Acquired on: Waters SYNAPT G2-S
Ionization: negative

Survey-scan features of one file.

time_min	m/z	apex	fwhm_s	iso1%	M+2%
0.44	336.859	2.5e2	7	-	-
0.45	358.843	2.5e2	5	-	-
0.54	164.935	1.0e3	4	-	-
0.54	158.979	9.4e2	4	-	-
0.54	232.922	5.2e2	6	-	-
0.54	152.895	4.2e2	5	-	-
0.54	168.889	3.2e2	7	-	-
0.54	235.926	2.6e2	20	-	-
0.56	174.956	3.8e3	6	-	-
0.56	130.966	1.5e3	6	-	-
0.56	304.914	1.2e3	4	-	-
0.56	310.872	1.0e3	8	-	-
0.56	146.961	6.0e2	5	-	-
0.56	384.814	2.6e2	9	-	-
0.59	254.917	3.8e3	5	-	-
0.59	186.929	3.6e3	4	-	-
0.59	322.905	1.8e3	6	-	-
0.59	112.985	1.5e3	5	-	-
0.59	328.861	7.0e2	5	-	-
0.59	180.973	6.7e2	4	-	-
0.60	260.874	2.3e3	6	-	-
0.60	238.891	4.7e2	13	-	-
0.60	316.888	3.0e2	8	-	-
0.62	245.859	3.8e2	11	-	-
0.62	152.919	3.0e2	8	-	-
0.64	239.904	2.8e2	11	-	-
0.65	322.846	3.7e2	9	-	-
0.67	270.830	2.9e2	8	-	-
0.72	219.846	1.0e3	5	-	-
0.72	221.842	6.4e2	5	-	-
0.72	257.819	4.4e2	5	-	-
0.72	164.929	3.3e2	6	-	-
0.74	216.909	1.4e3	25	-	-
0.74	170.884	4.8e2	6	-	-
0.74	374.806	2.5e2	7	-	-
0.80	248.900	7.8e2	14	-	-
0.82	116.928	2.8e2	5	-	-
0.85	186.929	6.8e2	17	-	-
0.99	304.915	3.2e2	11	-	-
0.99	152.894	3.0e2	7	-	-
